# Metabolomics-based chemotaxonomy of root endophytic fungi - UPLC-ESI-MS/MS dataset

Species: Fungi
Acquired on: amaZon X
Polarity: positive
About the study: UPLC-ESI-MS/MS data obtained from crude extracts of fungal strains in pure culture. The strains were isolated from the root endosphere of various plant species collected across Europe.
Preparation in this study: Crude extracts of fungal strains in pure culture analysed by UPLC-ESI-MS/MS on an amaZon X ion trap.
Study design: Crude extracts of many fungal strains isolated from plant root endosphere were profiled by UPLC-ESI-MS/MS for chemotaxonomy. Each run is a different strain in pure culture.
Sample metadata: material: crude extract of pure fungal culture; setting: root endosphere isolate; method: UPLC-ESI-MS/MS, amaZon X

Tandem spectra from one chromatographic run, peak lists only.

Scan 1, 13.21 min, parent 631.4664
317.181 100
318.195 21
319.164 7
333.138 12
335.182 17
336.169 5
337.214 12
612.400 6
613.428 9

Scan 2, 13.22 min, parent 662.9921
317.202 15
319.225 4
331.196 8
333.199 5
335.153 6
337.247 7
338.292 4
349.189 100
350.208 12
351.211 15
353.155 6
367.232 24
643.409 23
644.430 6
645.420 11

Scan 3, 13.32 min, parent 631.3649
295.147 4
317.205 87
318.183 18
319.182 16
333.202 9
335.195 100
336.190 20
337.193 9
351.214 9
353.233 16
611.382 32
612.392 11
613.356 20
614.418 7

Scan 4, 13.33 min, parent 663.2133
317.201 31
318.206 5
319.191 12
331.200 6
333.267 9
335.229 12
337.230 16
349.248 100
350.233 18
351.227 36
352.200 8
353.238 14
354.218 6
365.230 8
367.224 72
368.223 15
629.415 5
643.444 19
644.398 9
645.414 42
646.368 12
657.360 6

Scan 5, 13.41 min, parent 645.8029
317.200 12
331.201 79
332.207 16
333.205 100
334.240 12
335.227 79
336.171 10
337.187 44
338.250 6
351.196 14
629.411 7

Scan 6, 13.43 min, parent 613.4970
299.144 100
300.185 24
301.230 12
317.154 6
319.189 8
320.209 4
333.171 19
334.165 6
335.192 48
336.158 14
337.206 69
338.165 11

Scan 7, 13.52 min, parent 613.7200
299.157 40
300.113 10
301.202 63
302.245 7
317.129 14
318.183 5
335.162 100
336.184 16
337.160 30

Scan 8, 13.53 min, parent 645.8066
239.060 11
317.195 39
331.231 100
332.201 16
333.239 93
334.237 32
335.212 56
336.204 36
337.208 40
349.147 11
350.268 14
351.235 18
367.282 12
441.376 17
591.270 16
609.339 11
611.342 11
626.374 59
627.328 37
628.404 19
629.428 15
644.272 64

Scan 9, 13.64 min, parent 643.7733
315.218 23
317.203 73
318.164 13
331.207 44
333.204 76
335.212 100
336.204 17
347.172 16
349.231 63
350.234 20
363.211 14
365.194 57
366.211 13
367.247 66
368.232 13
609.318 11
623.365 22
624.414 19
625.382 87
626.322 39
627.339 29
641.416 12

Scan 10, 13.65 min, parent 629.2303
193.046 9
221.030 42
315.195 6
317.232 83
318.197 9
319.217 13
331.198 27
332.169 5
333.170 100
334.167 28
335.190 64
336.199 10
337.254 16
349.166 12
353.194 6
463.284 12
464.213 5
609.353 13
610.332 14
611.360 31
612.294 9
613.482 7

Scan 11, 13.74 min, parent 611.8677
299.205 18
315.251 18
317.165 36
318.186 7
333.189 39
334.186 9
335.193 100
336.180 10
595.440 4

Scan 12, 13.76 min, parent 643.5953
315.246 49
317.253 61
319.235 12
329.215 20
331.198 58
333.155 51
334.328 22
335.199 95
336.312 20
337.169 14
349.176 32
350.186 10
365.243 61
366.277 15
367.232 100
368.243 20
456.397 10
607.330 13
624.351 32
625.337 70
626.282 43
627.319 62

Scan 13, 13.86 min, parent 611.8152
209.036 14
299.201 5
315.175 39
316.191 8
317.214 16
333.183 100
334.194 20
335.221 26
349.220 7
363.202 4
381.293 6

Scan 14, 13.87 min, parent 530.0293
228.178 49
243.211 39
309.299 91
310.241 46
350.198 33
371.777 30
375.084 43
403.027 32
417.168 41
419.315 51
428.168 68
442.148 40
445.147 33
466.317 76
483.228 33
492.569 45
510.233 100
511.123 36
511.312 76
511.715 37
512.305 56
520.772 52

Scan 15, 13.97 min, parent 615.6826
301.183 55
302.225 11
319.195 15
320.226 5
337.228 100
338.224 24

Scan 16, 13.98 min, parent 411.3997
139.088 11
173.154 17
187.107 14
191.070 13
205.085 11
231.121 35
245.144 26
257.135 12
265.136 12
267.180 18
269.116 60
271.168 26
284.154 14
285.164 100
286.153 18
287.149 83
288.132 20
309.193 11
323.219 21
341.232 46
353.305 22
393.311 38

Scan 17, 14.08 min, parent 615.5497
293.229 12
294.196 6
301.190 53
302.218 13
317.188 22
318.193 10
319.201 25
320.240 5
333.211 5
334.271 6
335.235 43
336.184 12
337.190 100
338.228 16
595.310 6
596.361 7
597.342 5

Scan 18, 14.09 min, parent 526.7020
270.217 100
271.300 20
282.227 11
300.276 20
301.299 6
508.476 9

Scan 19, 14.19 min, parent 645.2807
317.166 39
318.132 4
331.152 5
333.224 44
334.275 6
335.181 76
336.193 10
347.132 6
349.229 43
351.239 32
363.184 6
365.227 51
366.247 7
367.226 63
368.159 6
493.329 6
625.463 4
627.418 15
629.323 5
643.281 100

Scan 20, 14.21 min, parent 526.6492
270.268 100
271.255 18
282.283 7
300.208 13
301.229 4
311.102 8
508.080 6
508.457 9
509.103 6

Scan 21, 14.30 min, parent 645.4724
317.200 31
318.175 7
319.207 7
331.205 10
333.262 13
335.173 45
336.116 9
349.198 59
350.196 11
351.236 12
363.189 8
365.223 52
366.223 7
367.228 66
368.213 7
441.291 6
591.426 6
625.477 14
626.278 8
627.437 17
628.291 7
643.283 100

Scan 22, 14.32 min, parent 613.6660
301.117 10
301.287 5
315.241 6
317.191 71
318.166 22
319.224 27
333.228 34
334.207 5
335.186 100
336.198 20
337.164 10
595.350 5

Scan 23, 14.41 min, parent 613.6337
301.190 7
317.205 34
319.272 12
333.281 19
335.190 100
336.186 21
337.238 42
338.223 4
356.982 7
376.678 5
595.360 7

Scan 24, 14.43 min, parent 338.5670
109.068 6
121.107 8
123.146 6
135.097 16
149.133 15
151.087 6
163.139 15
177.118 11
191.206 7
205.206 8
219.224 6
223.161 5
226.200 8
233.235 7
247.289 7
254.207 8
268.233 10
282.232 7
303.275 100
304.300 26
321.269 97
322.260 22

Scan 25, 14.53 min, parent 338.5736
107.076 5
109.131 7
111.129 6
125.088 6
135.148 11
149.083 6
163.151 11
177.129 4
191.145 8
205.225 7
219.161 6
221.218 5
226.242 4
233.175 8
240.223 6
247.243 5
303.277 88
304.272 14
321.287 100
322.281 8

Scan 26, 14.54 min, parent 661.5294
195.035 60
207.070 15
209.043 58
253.028 15
317.200 72
335.240 58
336.198 17
337.248 13
347.194 16
349.245 100
350.154 15
351.207 39
365.198 16
367.223 89
445.297 40
459.300 23
475.372 50
489.340 63
495.265 70
627.465 16
643.414 27
659.505 68

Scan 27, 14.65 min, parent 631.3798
221.037 33
317.172 8
318.169 4
333.176 100
334.156 26
335.208 24
336.282 6
337.168 6
463.284 18
464.246 9

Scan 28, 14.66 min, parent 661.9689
195.088 19
209.075 26
225.057 8
253.080 48
266.149 7
317.182 32
333.141 14
335.149 33
337.141 21
349.182 32
350.066 8
351.118 14
365.228 100
367.175 59
368.164 7
445.355 15
459.287 9
475.279 16
489.391 13
490.344 6
495.359 56
644.444 13

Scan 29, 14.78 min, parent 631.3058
195.016 41
196.040 12
221.066 44
317.185 17
318.194 12
319.169 19
333.215 100
334.289 27
335.224 61
336.200 32
337.241 80
338.209 17
377.194 11
461.267 11
463.245 17
593.348 38
594.375 17
595.411 14
611.357 85
612.294 15
613.392 28
629.438 22

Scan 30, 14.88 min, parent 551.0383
241.236 5
280.258 52
281.320 4
282.192 8
283.107 6
298.334 100
326.237 24
341.117 7
425.166 10
465.107 10
491.284 6
505.311 4
506.465 12
532.490 8
533.262 36
534.189 14
534.517 17
535.419 62

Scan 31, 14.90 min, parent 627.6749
313.192 8
315.239 13
316.154 9
317.213 53
333.232 29
334.186 14
335.230 100
336.262 22
337.249 27
339.211 7
341.416 7
351.201 6
439.272 8
441.235 7
487.219 7
539.229 6
591.397 7
593.360 18
608.395 24
609.379 64
610.334 24
611.348 47

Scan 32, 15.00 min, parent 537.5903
197.079 11
213.079 9
255.114 100
256.126 11
502.499 22
503.440 6
518.497 7
520.471 27
521.612 5

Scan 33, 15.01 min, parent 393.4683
173.085 69
183.085 28
185.125 44
195.044 43
199.041 80
211.093 27
213.076 57
225.160 42
227.138 86
228.149 35
241.086 32
251.129 51
265.093 28
266.121 34
267.179 100
268.097 66
269.087 58
295.161 40
296.141 43
309.185 92
310.160 27
375.209 33

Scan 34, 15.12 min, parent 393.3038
171.046 10
173.087 45
174.073 10
195.126 9
211.139 14
213.084 9
223.072 9
225.131 15
229.101 10
237.117 10
251.149 12
265.131 100
266.141 80
267.127 46
268.137 22
269.116 9
279.168 12
295.158 13
307.173 17
309.203 12
321.166 23
335.221 11

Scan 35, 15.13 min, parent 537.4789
197.081 11
213.143 9
253.113 5
255.143 100
256.081 7
264.288 7
282.212 6
367.144 6
425.103 5
465.141 4
476.423 7
497.229 6
502.371 7
503.594 4
517.403 9
518.487 48
519.422 28
520.475 9
521.502 5

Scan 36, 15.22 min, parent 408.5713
200.133 6
224.187 6
226.145 22
240.107 11
255.107 9
268.150 22
269.096 8
294.191 7
308.266 10
310.202 6
322.221 12
336.239 6
350.253 100
351.247 24
364.259 25
365.307 11
366.299 77
367.357 19
380.276 34
381.334 8
390.312 23
391.236 8

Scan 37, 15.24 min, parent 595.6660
255.128 38
271.119 20
313.169 100
314.189 15
577.250 4

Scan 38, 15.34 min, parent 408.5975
188.094 6
195.067 7
226.143 34
240.139 15
255.106 9
268.127 26
282.201 6
285.182 7
308.202 10
322.212 12
323.313 11
350.252 100
351.245 27
363.321 11
364.278 35
365.231 13
366.310 82
367.317 24
380.266 46
381.269 7
390.278 30
391.235 10

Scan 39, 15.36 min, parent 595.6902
213.019 4
255.099 31
271.143 23
313.158 100
314.176 17
317.212 58
318.185 9
509.198 8
577.283 10

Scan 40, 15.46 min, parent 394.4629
134.097 37
199.164 8
211.133 8
227.167 5
251.161 9
253.215 6
265.197 4
267.161 19
268.146 100
269.151 36
270.131 6
283.188 4
309.218 5
322.236 9
323.233 18
335.229 16
375.273 6
376.281 4

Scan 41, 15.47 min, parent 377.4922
171.097 6
183.087 11
197.141 9
209.137 8
211.107 6
213.144 9
225.170 9
227.135 7
237.132 8
251.155 40
252.161 7
253.143 21
265.179 7
269.193 9
283.231 15
293.202 100
294.202 20
297.215 13
307.195 22
308.197 7
321.246 5
335.230 9

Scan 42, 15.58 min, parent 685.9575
244.022 9
384.240 17
391.303 23
393.268 12
405.204 56
406.303 16
419.272 16
430.023 25
493.378 24
515.244 100
515.600 11
576.428 14
599.178 28
607.272 24
615.589 9
629.490 9
643.185 9
644.210 9
651.420 22
655.397 13
666.334 21
684.433 12

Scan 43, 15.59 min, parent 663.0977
405.195 5
489.378 12
495.251 42
496.284 22
551.285 100
552.275 34
607.314 81
608.298 18

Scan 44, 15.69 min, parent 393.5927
199.149 10
211.121 8
225.166 4
251.163 10
253.153 5
267.164 23
268.145 100
269.151 35
270.196 5
283.221 5
291.150 6
309.203 5
335.273 14
375.232 5

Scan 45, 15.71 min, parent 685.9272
405.116 14
416.272 19
423.147 25
431.119 55
431.247 23
449.178 23
492.334 35
493.372 15
515.263 100
531.334 19
545.241 25
567.369 22
586.023 27
599.093 33
599.323 46
600.230 68
625.365 27
626.332 20
643.286 29
646.513 19
649.303 22
676.242 35

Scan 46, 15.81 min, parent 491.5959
241.215 13
259.183 19
260.151 4
277.182 23
377.321 9
473.436 100
474.388 28

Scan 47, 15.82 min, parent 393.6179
199.114 6
211.142 5
251.150 5
267.141 14
268.163 100
269.146 37
270.159 7
309.198 5
335.235 15
375.337 4

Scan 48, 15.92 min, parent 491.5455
163.077 4
241.133 13
259.184 23
277.204 23
278.243 4
293.245 5
295.252 4
377.281 7
445.208 8
473.426 100
474.434 26

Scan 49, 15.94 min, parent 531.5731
194.993 19
279.109 21
315.202 86
316.165 21
333.138 51
349.131 53
359.002 32
382.982 26
410.084 20
471.287 19
473.330 16
475.510 22
485.349 63
486.236 22
487.382 33
488.370 21
511.459 55
512.327 100
513.366 52
514.364 23
515.267 74
529.398 24

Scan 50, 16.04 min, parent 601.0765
349.164 18
599.263 100

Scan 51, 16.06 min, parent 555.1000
264.244 7
281.196 8
282.294 6
298.291 16
299.189 7
310.268 23
311.282 5
313.133 12
314.127 5
327.262 10
519.391 16
536.451 100
537.476 40
538.470 12

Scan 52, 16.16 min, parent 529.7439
272.084 6
315.189 27
317.168 9
318.080 5
333.219 8
379.866 9
435.298 7
493.387 26
511.413 100
512.377 44
513.232 6

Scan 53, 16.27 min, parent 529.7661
280.087 5
282.250 15
300.318 5
315.175 15
317.180 15
318.366 8
349.257 5
360.053 6
382.171 8
402.991 5
404.479 7
408.024 7
409.897 4
440.178 7
483.297 5
485.220 11
493.299 13
494.178 14
510.512 19
511.377 58
512.419 100
513.425 13

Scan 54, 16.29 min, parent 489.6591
137.079 28
147.120 9
149.126 15
155.019 12
159.053 10
165.112 28
173.103 21
177.073 12
183.026 13
201.054 18
213.182 14
214.947 11
239.141 41
257.203 57
275.161 100
276.176 21
277.201 11
293.153 43
294.143 10
445.228 17
471.311 27
472.441 14

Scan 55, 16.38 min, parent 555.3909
264.252 7
281.216 11
298.295 11
299.294 11
310.191 14
323.221 6
327.278 10
407.990 9
461.423 15
492.452 4
511.214 8
519.391 56
520.372 16
535.469 4
536.470 100
537.462 36
538.534 9

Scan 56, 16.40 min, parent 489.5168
137.039 29
155.032 14
159.116 11
165.128 20
173.121 16
183.048 11
187.079 12
215.172 25
229.147 8
239.237 26
240.121 13
257.168 64
275.167 100
276.165 18
277.196 9
293.154 36
305.089 15
445.173 34
471.389 38
472.239 14
472.472 10
487.274 56

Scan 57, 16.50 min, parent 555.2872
264.208 5
281.281 6
298.214 22
299.191 11
310.245 16
326.255 6
327.208 8
328.221 6
340.242 5
371.169 5
490.570 5
511.258 6
519.338 8
536.487 100
537.452 36
538.503 10

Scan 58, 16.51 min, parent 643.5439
317.210 18
335.185 30
349.231 34
363.195 14
405.144 10
439.297 15
440.293 19
449.221 15
467.219 11
473.122 9
474.220 14
475.170 20
512.263 9
555.252 21
583.344 15
599.244 40
600.335 19
623.373 14
624.317 12
625.442 100
626.392 77
627.359 11

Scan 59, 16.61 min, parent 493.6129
243.177 31
244.207 7
261.178 58
262.198 9
279.216 28
280.195 5
313.292 5
474.701 6
475.371 100
476.419 29

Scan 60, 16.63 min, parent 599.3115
263.188 30
265.219 23
303.114 22
307.179 22
315.195 77
317.197 62
361.250 20
366.211 25
415.085 23
423.242 28
433.240 51
441.491 39
455.303 27
511.236 38
537.268 21
537.529 38
538.454 33
555.231 100
556.294 35
580.361 40
581.356 74
597.280 70

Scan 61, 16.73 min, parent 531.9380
248.178 6
270.991 11
283.116 10
294.209 4
317.224 29
335.335 8
339.086 7
349.242 6
365.022 15
403.170 10
410.085 10
411.303 7
420.303 6
447.366 11
485.351 11
512.417 5
513.433 100
514.294 35
514.490 24
515.338 12

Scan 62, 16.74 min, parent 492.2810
137.077 4
161.155 4
167.134 9
217.151 7
231.177 4
241.227 16
243.158 4
259.164 12
260.118 4
261.245 5
277.175 100
278.198 15
295.198 61
296.200 18
475.398 9

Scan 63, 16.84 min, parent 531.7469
194.983 7
195.221 4
247.050 11
283.047 13
317.153 36
318.204 5
335.093 8
335.292 13
339.232 8
349.053 23
370.366 5
391.209 8
396.272 5
403.053 7
417.242 6
461.272 7
483.241 7
486.024 6
486.212 8
513.404 100
514.354 39
515.428 36
